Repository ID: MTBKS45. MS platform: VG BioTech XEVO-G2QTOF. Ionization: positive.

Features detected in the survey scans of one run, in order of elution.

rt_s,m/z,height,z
232,199.990,3.0e2,-
233,141.959,4.6e2,-
233,339.111,3.0e2,-
233,130.967,6.2e2,-
233,1181.299,3.0e2,-
233,207.063,3.0e2,-
233,199.992,2.6e2,-
234,156.967,2.8e2,-
234,207.137,4.2e2,-
234,113.962,2.7e2,-
235,128.951,4.4e2,-
235,976.264,2.8e2,-
235,207.065,3.0e2,-
235,182.985,3.0e2,-
236,207.141,3.8e2,-
236,162.097,3.0e2,-
237,187.132,2.7e2,-
237,158.003,3.4e2,-
237,141.959,3.1e2,-
237,112.018,4.4e2,-
239,182.986,2.9e2,-
239,435.122,3.0e2,-
239,208.146,2.9e2,-
239,189.132,3.7e2,-
239,112.022,3.7e2,-
240,161.078,3.6e2,-
240,149.098,2.6e2,-
240,207.065,5.9e2,-
240,183.138,4.0e2,-
240,167.107,3.3e2,-
240,400.128,5.0e2,-
240,161.081,4.3e2,-
240,440.117,3.3e2,-
240,421.014,2.6e2,-
240,177.048,6.0e2,-
240,145.052,3.6e2,-
240,479.079,3.1e2,-
240,437.076,2.9e2,-
240,440.113,3.2e2,-
240,144.068,3.0e2,-
241,147.116,3.4e2,-
242,189.130,3.1e2,-
242,609.181,5.6e2,-
242,579.188,4.1e2,-
242,977.240,4.4e2,-
242,463.123,3.0e2,-
242,208.142,2.7e2,-
242,205.043,2.8e2,-
242,977.224,2.8e2,-
242,154.993,2.7e2,-
243,399.132,4.1e2,-
243,609.192,4.8e2,-
243,223.129,2.9e2,-
243,128.954,2.7e2,-
243,182.986,3.3e2,-
243,225.155,2.8e2,-
243,399.124,3.6e2,-
243,231.052,2.7e2,-
244,128.949,3.0e2,-
244,158.004,4.0e2,-
244,112.016,3.1e2,-
244,112.019,4.1e2,-
245,237.071,4.0e2,-
245,141.959,3.5e2,-
245,171.992,3.4e2,-
245,976.256,3.2e2,-
245,130.966,5.4e2,-
247,207.143,2.6e2,-
247,321.095,5.9e2,-
247,647.196,3.9e2,-
247,635.112,2.7e2,2
247,1215.293,5.8e2,-
247,395.073,4.7e2,-
248,1378.370,3.6e2,-
248,175.149,4.9e2,-
248,1377.349,4.2e2,-
248,1216.307,4.7e2,-
248,154.991,3.0e2,-
248,374.142,4.4e2,-
249,306.096,3.1e2,-
249,395.075,3.1e2,-
249,1378.358,3.0e2,1
249,141.956,2.8e2,-
249,130.066,2.6e2,-
249,355.120,5.9e2,-
249,1215.287,2.9e2,-
249,207.140,2.7e2,-
249,130.964,4.0e2,-
249,716.143,3.8e2,-
249,325.105,3.5e2,-
250,112.019,4.5e2,-
250,321.098,3.7e2,-
250,356.121,2.8e2,-
250,128.951,2.7e2,-
250,158.003,3.8e2,-
251,199.985,2.7e2,-
251,457.113,6.2e2,-
251,169.976,2.7e2,-
251,457.108,4.1e2,-
251,425.159,3.5e2,-
251,155.071,2.6e2,-
252,207.138,4.7e2,-
252,512.205,5.3e2,-
252,110.018,4.6e2,-
252,130.967,4.5e2,-
252,224.069,3.2e2,-
252,169.980,2.7e2,-
252,325.109,5.8e2,-
252,112.017,3.4e2,-
252,355.117,5.2e2,-
253,128.952,3.5e2,-
253,512.212,3.4e2,-
253,325.103,3.2e2,-
253,355.123,3.2e2,1
253,512.200,3.7e2,-
253,339.104,3.9e2,-
254,1183.322,3.9e2,-
254,703.160,2.6e2,-
254,436.037,4.5e2,1
254,392.035,3.2e2,-
254,698.205,2.9e2,-
254,392.044,3.9e2,-
254,1074.178,3.6e2,-
254,736.100,3.0e2,-
254,209.159,3.7e2,-
254,209.154,5.3e2,-
254,703.146,4.5e2,-
254,147.043,3.1e2,-
254,363.071,6.2e2,1
254,1415.239,5.4e2,-
254,1415.262,4.8e2,1
254,350.004,2.9e2,-
254,734.081,2.6e2,-
254,147.045,5.0e2,-
254,680.153,4.3e2,-
254,633.115,3.8e2,-
254,699.194,3.2e2,-
255,649.124,5.5e2,-
255,380.044,5.5e2,-
255,503.117,4.2e2,1
255,1076.188,3.6e2,-
255,681.178,3.0e2,-
255,737.085,3.3e2,-
255,1019.233,2.9e2,-
255,527.105,4.3e2,-
255,633.104,3.2e2,-
255,231.067,3.1e2,-
255,721.129,2.7e2,-
255,1076.164,6.5e2,-
255,547.144,3.5e2,1
255,381.042,3.2e2,-
255,527.096,4.2e2,-
255,391.062,4.0e2,-
255,324.089,3.0e2,-
255,347.099,2.9e2,-
255,342.089,5.8e2,-
255,681.155,5.3e2,-
255,469.188,4.3e2,-
255,736.091,3.6e2,-
255,324.077,3.8e2,-
255,231.065,3.5e2,-
255,326.065,2.8e2,-
255,359.113,2.6e2,-
256,545.126,6.0e2,-
256,699.192,3.4e2,-
256,386.142,5.7e2,-
256,380.050,5.3e2,-
256,1183.320,4.7e2,-
256,163.039,2.6e2,-
256,392.043,5.2e2,-
256,391.066,4.1e2,-
256,209.045,3.3e2,-
256,531.112,2.9e2,-
256,339.072,5.7e2,-
256,1415.232,5.5e2,-
256,518.137,4.9e2,-
256,464.209,6.2e2,-
256,680.158,5.3e2,1
256,141.958,3.2e2,-
256,437.184,3.0e2,-
256,513.103,6.1e2,-
257,373.075,2.6e2,-
257,441.137,6.0e2,-
257,147.042,4.9e2,-
257,326.060,3.5e2,-
257,350.001,3.2e2,-
257,339.108,4.6e2,-
257,335.155,4.1e2,-
257,649.118,3.8e2,-
257,350.007,5.2e2,-
257,573.269,3.4e2,-
257,470.178,3.2e2,-
257,649.144,2.9e2,-
257,240.097,3.2e2,-
257,450.194,3.4e2,-
257,545.132,3.4e2,-
258,425.166,5.3e2,-
258,158.004,2.9e2,-
258,179.069,4.8e2,-
258,186.956,4.0e2,-
258,379.099,3.6e2,-
258,229.975,5.7e2,-
258,207.140,3.9e2,-
258,171.994,2.6e2,-
258,457.116,6.2e2,-
258,111.022,4.8e2,-
258,347.097,3.1e2,-
258,386.140,5.5e2,-
258,183.196,3.5e2,-
258,395.003,3.3e2,-
258,518.144,3.1e2,-
259,395.006,5.7e2,-
259,342.084,4.1e2,-
259,226.080,2.6e2,-
259,331.127,5.1e2,-
259,736.083,3.4e2,-
259,1181.331,3.5e2,-
259,381.042,3.8e2,-
259,207.137,3.6e2,-
259,513.108,3.4e2,-
259,229.979,2.7e2,-
259,353.172,6.2e2,1
259,380.050,5.2e2,-
259,355.066,2.8e2,-
259,224.069,2.8e2,-
259,719.120,5.2e2,-
259,698.186,4.4e2,1
260,649.125,3.7e2,-
260,513.099,4.0e2,-
260,518.134,3.2e2,-
260,734.083,4.8e2,-
260,186.954,4.2e2,-
260,391.069,3.0e2,-
260,680.155,2.9e2,-
260,698.196,4.8e2,-
260,736.094,2.9e2,-
260,209.047,2.9e2,-
260,734.072,4.6e2,-
260,518.140,3.3e2,-
260,737.085,3.1e2,-
260,326.057,2.8e2,-
260,331.118,5.6e2,-
260,383.112,5.7e2,-
260,141.957,3.6e2,-
260,176.046,3.4e2,-
261,163.039,2.6e2,-
261,229.978,4.5e2,-
261,380.049,3.4e2,-
261,359.113,3.3e2,-
261,372.125,3.0e2,-
261,112.018,4.1e2,-
262,182.191,4.6e2,-
262,331.119,4.0e2,-
262,209.073,2.9e2,-
262,391.069,3.1e2,-
262,113.963,2.7e2,-
263,175.036,3.0e2,-
263,340.074,6.1e2,-
263,154.991,2.8e2,-
263,545.132,3.1e2,-
264,649.133,2.7e2,-
264,279.095,2.7e2,-
264,358.109,3.4e2,-
264,182.985,3.6e2,-
264,217.111,4.2e2,-
264,141.958,2.7e2,-
264,112.020,2.9e2,-
264,517.123,3.8e2,-
265,513.104,2.9e2,-
265,119.052,2.8e2,-
265,128.951,3.1e2,-
265,171.992,3.0e2,-
266,199.991,3.1e2,-
266,154.990,2.7e2,-
267,325.051,3.1e2,-
267,199.987,2.8e2,-
267,158.003,4.7e2,-
268,576.230,3.1e2,-
268,231.050,3.3e2,-
268,317.051,4.5e2,-
268,517.144,2.7e2,-
268,130.965,3.7e2,-
268,133.102,2.9e2,-
268,182.083,2.7e2,-
268,517.136,2.8e2,-
268,208.142,2.6e2,-
269,209.152,4.2e2,-
269,325.105,2.9e2,-
269,576.229,2.8e2,-
269,182.986,3.0e2,-
269,559.192,3.1e2,-
269,231.053,2.8e2,-
269,113.963,3.3e2,-
270,141.957,3.4e2,-
270,191.147,3.1e2,-
270,236.169,3.1e2,-
270,517.132,2.8e2,-
271,209.154,3.5e2,-
271,339.107,2.9e2,-
271,141.959,4.3e2,-
271,747.323,3.0e2,-
272,472.162,3.7e2,-
272,182.984,3.2e2,-
272,130.966,5.1e2,-
272,171.993,3.0e2,-
272,182.987,4.4e2,-
272,209.155,3.8e2,-
273,159.964,3.1e2,-
273,169.979,2.9e2,-
273,231.053,2.6e2,-
273,335.060,3.9e2,-
273,199.991,3.2e2,-
273,165.128,3.5e2,-
273,182.983,3.3e2,-
274,207.138,4.0e2,-
274,112.018,4.3e2,-
275,647.136,5.5e2,-
275,130.967,5.4e2,-
275,128.951,3.0e2,-
275,487.117,2.9e2,-
276,158.002,4.4e2,-
276,141.962,2.8e2,-
276,169.979,2.7e2,-
277,199.987,3.1e2,-
277,648.138,3.2e2,-
277,416.266,2.8e2,-
277,335.062,6.0e2,-
277,127.039,3.2e2,-
278,388.165,4.9e2,-
278,137.096,2.7e2,-
278,133.102,6.2e2,1
278,207.071,3.4e2,-
278,182.986,4.0e2,-
279,416.259,2.7e2,-
279,335.064,3.6e2,-
279,207.101,3.8e2,-
279,279.094,2.7e2,-
279,133.099,3.6e2,-
279,409.162,3.1e2,-
279,502.171,6.3e2,1
280,113.964,3.6e2,-
280,158.004,4.2e2,-
280,502.165,3.5e2,-
280,154.990,3.4e2,-
281,466.101,4.2e2,-
281,541.189,3.1e2,-
281,128.952,3.6e2,-
281,236.169,3.1e2,-
282,222.100,4.7e2,-
282,559.209,3.3e2,-
282,207.139,6.4e2,-
282,541.200,3.1e2,-
283,171.992,3.0e2,-
283,192.065,3.6e2,-
283,159.965,2.7e2,-
284,575.175,5.7e2,-
284,647.128,4.8e2,-
284,130.966,5.0e2,-
285,171.994,3.4e2,-
285,158.005,3.3e2,-
285,112.019,5.0e2,-
285,182.987,2.9e2,-
285,113.964,3.1e2,-
286,339.112,3.0e2,-
286,182.984,3.2e2,-
286,205.121,2.7e2,-
286,207.065,5.2e2,-
286,112.018,5.5e2,-
287,647.121,5.8e2,-
287,113.965,2.9e2,-
287,236.173,2.6e2,-
287,169.977,2.7e2,-
288,141.959,3.6e2,-
288,171.150,2.9e2,-
288,154.993,3.2e2,-
289,169.977,2.9e2,-
289,154.990,3.3e2,-
289,236.168,3.0e2,-
289,130.008,3.0e2,-
289,176.970,3.0e2,-
289,647.132,4.2e2,1
290,141.957,3.7e2,-
290,182.987,4.1e2,-
290,171.992,2.7e2,-
290,112.016,2.9e2,-
290,159.969,3.1e2,-
291,575.176,2.7e2,-
291,647.131,4.0e2,-
291,128.950,4.0e2,-
292,130.967,6.1e2,-
292,169.979,2.8e2,-
292,128.952,2.9e2,-
292,163.113,3.3e2,-
293,154.989,3.6e2,-
293,171.991,3.0e2,-
294,128.953,2.9e2,-
295,158.003,3.6e2,-
295,592.183,3.6e2,-
295,236.169,3.7e2,-
295,649.293,2.8e2,-
